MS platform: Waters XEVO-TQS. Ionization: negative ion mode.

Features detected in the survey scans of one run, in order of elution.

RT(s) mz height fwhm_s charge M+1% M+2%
18 217.411 1.4e6 26 - - -
24 137.192 1.7e6 16 - - -
26 146.923 1.7e6 18 - - -
37 119.073 1.5e6 53 - - -
37 158.511 1.5e6 55 - - -
42 266.449 1.5e6 21 - - -
42 135.719 1.5e6 21 - - -
47 158.575 1.7e6 58 - - -
47 264.657 1.3e6 24 - - -
50 124.131 1.7e6 29 - - -
50 479.555 1.5e6 24 - - -
53 576.148 1.6e6 16 - - -
53 116.448 1.3e6 24 - - -
55 233.160 1.7e6 24 - - -
55 136.808 1.6e6 74 - - -
55 171.188 1.4e6 32 - - -
55 180.855 1.1e6 26 - - -
58 137.896 1.4e6 26 - - -
58 88.662 1.4e6 21 - - -
63 123.939 1.7e6 34 - - -
63 632.412 1.3e6 21 - - -
63 311.390 1.1e6 29 - - -
66 268.690 1.6e6 21 - - -
66 88.598 1.4e6 24 - - -
66 151.597 1.2e6 16 - - -
71 479.107 1.7e6 76 - - -
74 269.330 1.6e6 42 - - -
76 217.411 1.6e6 24 - - -
76 268.818 1.3e6 18 - - -
76 180.727 1.1e6 29 - - -
76 252.877 1.0e6 21 - - -
76 339.109 9.8e5 18 - - -
79 160.752 1.6e6 18 - - -
79 325.217 1.4e6 21 - - -
79 284.310 1.3e6 13 - - -
79 125.732 8.7e5 24 - - -
82 265.233 1.4e6 45 - - -
84 146.475 1.2e6 24 - - -
84 181.047 1.1e6 18 - - -
87 240.842 1.2e6 21 - - -
87 119.137 1.1e6 16 - - -
90 158.703 1.3e6 37 - - -
90 265.361 1.2e6 24 - - -
90 172.468 1.1e6 29 - - -
90 499.207 1.1e6 13 - - -
90 116.512 1.1e6 34 - - -
90 632.540 8.3e5 24 - - -
92 217.411 1.5e6 13 - - -
92 128.037 1.3e6 24 - - -
92 325.025 1.2e6 32 - - -
92 576.532 1.0e6 24 - - -
95 169.203 1.5e6 42 - - -
95 88.854 1.4e6 13 - - -
95 156.719 1.3e6 24 - - -
98 232.903 1.7e6 37 - - -
98 137.256 1.4e6 18 - - -
98 175.029 1.3e6 29 - - -
98 138.024 1.2e6 26 - - -
98 293.081 1.1e6 32 - - -
98 274.836 9.2e5 16 - - -
100 93.336 1.6e6 24 - - -
100 126.052 1.5e6 21 - - -
100 232.775 1.3e6 24 - - -
100 136.232 1.1e6 24 - - -
103 266.705 1.7e6 40 - - -
103 136.104 1.4e6 40 - - -
105 172.404 1.4e6 13 - - -
105 241.162 1.1e6 16 - - -
108 89.238 1.7e6 95 - - -
108 226.886 1.4e6 26 - - -
108 156.655 1.1e6 24 - - -
108 174.901 8.4e5 18 - - -
111 89.110 1.5e6 37 - - -
111 268.818 1.5e6 42 - - -
111 479.171 1.5e6 32 - - -
111 172.276 1.4e6 16 - - -
111 479.235 1.4e6 71 - - -
113 227.014 1.6e6 24 - - -
113 169.139 1.6e6 150 - - -
113 366.699 9.4e5 21 - - -
116 124.067 1.7e6 40 - - -
116 498.247 1.7e6 92 - - -
116 187.129 1.6e6 26 - - -
116 227.078 1.6e6 45 - - -
116 173.236 1.1e6 18 - - -
116 136.168 1.1e6 37 - - -
116 267.282 1.1e6 24 - - -
116 226.822 1.0e6 21 - - -
121 268.754 1.6e6 100 - - -
121 168.563 1.5e6 21 - - -
124 156.847 1.6e6 45 - - -
124 187.001 1.4e6 26 - - -
124 125.604 1.3e6 26 - - -
124 284.054 1.3e6 34 - - -
124 135.719 9.8e5 21 - - -
127 266.897 1.7e6 24 - - -
127 268.626 1.4e6 45 - - -
127 691.171 1.1e6 16 - - -
129 479.619 1.5e6 29 - - -
129 118.881 1.5e6 29 - - -
129 114.592 1.4e6 82 - - -
132 124.131 1.6e6 55 - - -
132 264.785 1.6e6 82 - - -
132 137.256 1.6e6 66 - - -
132 120.738 1.5e6 32 - - -
132 135.975 1.5e6 84 - - -
132 159.152 1.4e6 26 - - -
132 157.167 1.4e6 21 - - -
132 88.982 1.4e6 66 - - -
132 265.361 1.3e6 32 - - -
134 88.854 1.5e6 42 - - -
134 241.226 1.3e6 29 - - -
134 136.232 1.2e6 55 - - -
134 138.088 1.2e6 37 - - -
137 125.988 1.5e6 34 - - -
137 137.832 1.5e6 42 - - -
137 171.124 1.3e6 40 - - -
137 159.024 1.3e6 13 - - -
137 283.990 1.3e6 40 - - -
137 117.153 1.3e6 61 - - -
137 172.340 1.0e6 29 - - -
140 479.555 1.5e6 26 - - -
140 264.977 1.3e6 42 - - -
140 156.655 1.1e6 21 - - -
140 152.301 1.1e6 24 - - -
142 135.783 1.5e6 29 - - -
142 232.519 1.4e6 21 - - -
142 88.790 1.2e6 26 - - -
142 171.444 1.2e6 45 - - -
142 128.229 9.4e5 21 - - -
145 151.597 1.4e6 55 - - -
148 123.683 1.6e6 16 - - -
148 269.010 1.4e6 55 - - -
148 264.913 1.4e6 50 - - -
148 264.657 1.4e6 34 - - -
148 477.635 1.0e6 21 - - -
150 125.796 1.4e6 26 - - -
150 479.427 1.1e6 26 - - -
150 265.297 1.0e6 21 - - -
153 269.074 1.6e6 47 - - -
153 128.101 1.5e6 66 - - -
153 200.829 1.5e6 40 - - -
153 156.719 1.4e6 29 - - -
156 124.067 1.3e6 29 - - -
158 691.107 1.7e6 32 - - -
158 121.186 1.6e6 55 - - -
158 159.088 1.1e6 34 - - -
161 232.711 1.6e6 29 - - -
161 256.590 1.5e6 40 - - -
161 158.960 1.4e6 13 - - -
161 479.043 1.3e6 45 - - -
161 266.641 1.1e6 34 - - -
161 124.195 1.1e6 32 - - -
163 240.970 1.4e6 21 - - -
163 114.592 1.2e6 11 - - -
163 479.491 1.0e6 50 - - -
166 170.868 1.6e6 69 - - -
166 152.301 1.4e6 26 - - -
169 168.563 1.4e6 13 - - -
169 266.705 1.0e6 21 - - -
171 478.979 1.3e6 18 - - -
171 268.690 1.3e6 32 - - -
171 135.847 1.1e6 42 - - -
171 135.591 9.4e5 24 - - -
174 123.683 1.5e6 74 - - -
174 233.031 1.4e6 74 - - -
174 267.154 1.3e6 21 - - -
174 170.612 1.3e6 16 - - -
174 135.783 1.1e6 21 - - -
177 173.300 1.6e6 13 - - -
177 115.232 1.2e6 55 - - -
177 479.107 1.2e6 24 - - -
177 60.043 1.1e6 21 - - -
177 227.142 1.1e6 26 - - -
179 171.316 1.5e6 34 - - -
179 156.911 1.5e6 34 - - -
179 171.060 1.3e6 24 - - -
179 59.850 1.2e6 32 - - -
179 135.719 1.1e6 21 - - -
182 477.635 1.6e6 16 - - -
182 283.862 1.6e6 45 - - -
182 478.851 1.4e6 53 - - -
182 156.847 1.2e6 24 - - -
182 340.965 9.6e5 18 - - -
184 170.676 1.7e6 16 - - -
184 284.566 1.6e6 21 - - -
184 116.704 1.5e6 13 - - -
187 478.915 1.7e6 24 - - -
187 151.661 1.5e6 45 - - -
187 187.065 1.4e6 16 - - -
187 201.022 1.2e6 40 - - -
187 123.555 9.8e5 18 - - -
187 95.192 9.0e5 24 - - -
190 146.539 1.6e6 16 - - -
190 123.619 1.5e6 26 - - -
190 269.138 1.5e6 21 - - -
190 114.592 1.5e6 16 - - -
190 136.552 1.1e6 32 - - -
190 265.169 1.0e6 29 - - -
192 200.958 1.7e6 69 - - -
192 89.238 1.7e6 69 - - -
192 156.975 1.6e6 71 - - -
192 283.926 1.3e6 37 - - -
192 186.745 1.2e6 18 - - -
192 59.914 1.0e6 21 - - -
192 253.261 9.9e5 21 - - -
195 499.143 1.6e6 32 - - -
195 152.045 1.6e6 66 - - -
195 157.167 1.2e6 18 - - -
198 477.699 1.7e6 84 - - -
198 127.781 1.5e6 26 - - -
198 95.064 1.1e6 50 - - -
198 266.705 1.1e6 16 - - -
198 137.320 1.0e6 24 - - -
200 217.411 1.6e6 21 - - -
200 187.001 1.5e6 55 - - -
200 282.582 1.3e6 32 - - -
200 92.695 1.3e6 37 - - -
203 137.256 1.7e6 21 - - -
203 168.627 1.5e6 55 - - -
203 498.503 1.4e6 18 - - -
203 180.471 1.3e6 50 - - -
203 269.010 1.3e6 29 - - -
203 135.655 1.3e6 53 - - -
203 126.116 1.2e6 47 - - -
203 265.041 1.2e6 21 - - -
206 284.118 1.6e6 42 - - -
206 116.769 1.4e6 37 - - -
206 151.725 1.3e6 47 - - -
206 196.796 1.3e6 21 - - -
206 120.674 1.2e6 26 - - -
206 185.080 1.1e6 37 - - -
206 265.105 1.1e6 34 - - -
208 264.977 1.5e6 32 - - -
208 186.873 1.4e6 13 - - -
208 180.535 1.1e6 24 - - -
211 256.270 1.5e6 16 - - -
211 171.124 1.3e6 42 - - -
213 173.236 1.5e6 55 - - -
213 227.014 1.2e6 16 - - -
213 126.180 1.1e6 18 - - -
213 477.635 7.9e5 16 - - -
216 156.719 1.5e6 24 - - -
216 125.988 1.2e6 40 - - -
219 451.518 1.7e6 24 - - -
219 690.723 1.4e6 24 - - -
219 218.051 1.1e6 18 - - -
219 169.203 9.0e5 32 - - -
221 135.975 1.6e6 87 - - -
221 240.778 1.6e6 21 - - -
221 240.906 1.4e6 66 - - -
221 268.882 1.3e6 63 - - -
221 200.894 1.2e6 18 - - -
221 156.655 1.1e6 24 - - -
221 499.079 1.1e6 32 - - -
221 156.911 1.1e6 32 - - -
221 266.769 1.1e6 13 - - -
221 170.676 8.9e5 32 - - -
224 124.067 1.7e6 58 - - -
224 451.582 1.5e6 16 - - -
227 117.089 1.5e6 79 - - -
227 114.592 1.3e6 13 - - -
227 499.207 1.1e6 21 - - -
227 284.374 8.3e5 32 - - -
229 265.297 1.7e6 37 - - -
229 136.104 1.6e6 40 - - -
229 136.168 1.6e6 24 - - -
229 171.444 1.4e6 45 - - -
229 284.310 1.2e6 24 - - -
229 232.647 9.5e5 47 - - -
232 128.229 1.7e6 61 - - -
232 187.193 1.7e6 24 - - -
232 88.598 1.6e6 26 - - -
232 127.909 1.4e6 61 - - -
232 114.528 1.4e6 58 - - -
232 59.722 1.1e6 26 - - -
232 341.413 8.8e5 18 - - -
232 197.180 8.7e5 18 - - -
235 168.819 1.4e6 26 - - -
237 119.265 1.4e6 11 - - -
237 151.661 9.7e5 16 - - -
237 170.804 9.4e5 24 - - -
240 256.462 1.7e6 55 - - -
240 269.266 1.5e6 32 - - -
240 264.913 1.3e6 29 - - -
240 128.165 1.2e6 21 - - -
240 479.107 9.5e5 40 - - -
240 691.043 8.7e5 26 - - -
242 283.734 1.6e6 32 - - -
242 135.847 1.6e6 21 - - -
242 283.926 1.4e6 26 - - -
242 498.503 1.3e6 50 - - -
242 157.103 1.2e6 16 - - -
242 125.860 1.2e6 21 - - -
242 227.334 1.1e6 24 - - -
245 187.257 1.7e6 63 - - -
245 136.680 1.6e6 29 - - -
245 232.775 1.3e6 16 - - -
245 264.721 1.2e6 16 - - -
245 172.468 1.2e6 42 - - -
245 216.386 9.4e5 18 - - -
245 154.926 7.8e5 18 - - -
248 283.862 1.6e6 40 - - -
248 478.915 1.4e6 29 - - -
248 178.422 1.3e6 50 - - -
248 154.670 7.2e5 26 - - -
250 256.078 1.7e6 119 - - -
250 451.454 1.4e6 21 - - -
250 479.235 9.6e5 53 - - -
253 256.270 1.6e6 69 - - -
253 118.689 1.4e6 24 - - -
253 120.546 1.3e6 18 - - -
256 268.818 1.5e6 103 - - -
256 146.475 1.5e6 74 - - -
256 171.892 1.4e6 58 - - -
256 269.330 1.1e6 37 - - -
256 479.427 9.8e5 24 - - -
258 120.610 1.6e6 105 - - -
258 94.872 1.5e6 16 - - -
258 232.711 1.4e6 45 - - -
258 208.960 1.3e6 18 - - -
258 267.218 1.2e6 47 - - -
258 116.769 9.0e5 34 - - -
261 169.011 1.7e6 24 - - -
261 135.911 1.5e6 71 - - -
261 267.154 9.4e5 21 - - -
264 88.790 1.6e6 40 - - -
264 201.278 1.5e6 24 - - -
264 269.074 1.4e6 76 - - -
264 116.640 1.4e6 61 - - -
264 201.086 1.4e6 24 - - -
264 172.532 1.4e6 29 - - -
264 283.798 1.3e6 21 - - -
264 154.734 1.2e6 16 - - -
264 92.823 1.1e6 34 - - -
264 214.722 9.6e5 29 - - -
264 89.238 9.4e5 24 - - -
266 157.039 1.4e6 29 - - -
266 147.308 1.4e6 34 - - -
266 119.265 1.3e6 18 - - -
269 200.829 1.7e6 105 - - -
269 478.723 1.3e6 34 - - -
269 266.897 1.3e6 21 - - -
269 341.413 1.3e6 26 - - -
269 690.915 1.1e6 34 - - -
269 125.796 9.8e5 34 - - -
269 256.462 9.5e5 18 - - -
269 284.374 9.2e5 29 - - -
271 123.875 1.5e6 55 - - -
271 135.655 1.5e6 13 - - -
271 92.695 1.1e6 16 - - -
271 114.592 1.0e6 42 - - -
271 241.098 8.6e5 29 - - -
274 89.046 1.3e6 111 - - -
277 169.203 1.7e6 26 - - -
277 269.266 1.4e6 21 - - -
277 94.552 1.3e6 32 - - -
277 269.138 1.2e6 26 - - -
277 267.089 9.5e5 29 - - -
279 117.153 1.6e6 55 - - -
279 168.755 1.5e6 24 - - -
279 451.582 1.3e6 32 - - -
279 88.982 1.3e6 45 - - -
279 135.783 1.2e6 24 - - -
279 136.104 9.9e5 32 - - -
279 268.690 9.7e5 26 - - -
282 211.137 1.5e6 21 - - -
282 200.765 1.3e6 29 - - -
282 341.093 1.3e6 47 - - -
282 341.221 1.3e6 66 - - -
282 266.641 1.2e6 18 - - -
282 59.850 1.1e6 29 - - -
282 284.310 1.1e6 50 - - -
282 123.747 9.8e5 34 - - -
285 117.089 1.5e6 63 - - -
285 197.244 1.4e6 45 - - -
285 283.734 1.3e6 21 - - -
285 266.961 1.2e6 45 - - -
285 253.069 7.8e5 34 - - -
287 114.528 1.6e6 34 - - -
287 449.597 1.6e6 24 - - -
287 195.004 1.4e6 18 - - -
290 187.129 1.7e6 40 - - -
290 119.265 1.6e6 11 - - -
290 232.839 1.5e6 121 - - -
290 267.282 1.2e6 13 - - -
290 196.540 1.1e6 24 - - -
290 116.704 1.1e6 18 - - -
290 136.168 1.0e6 24 - - -
293 200.573 1.6e6 16 - - -
293 196.668 1.5e6 29 - - -
293 88.918 1.2e6 61 - - -
295 498.439 1.7e6 119 - - -
295 341.157 1.5e6 66 - - -
295 136.616 1.5e6 16 - - -
295 127.781 1.4e6 32 - - -
295 151.917 1.3e6 58 - - -
295 118.689 1.1e6 90 - - -
295 157.103 1.1e6 21 - - -
295 127.717 1.1e6 21 - - -
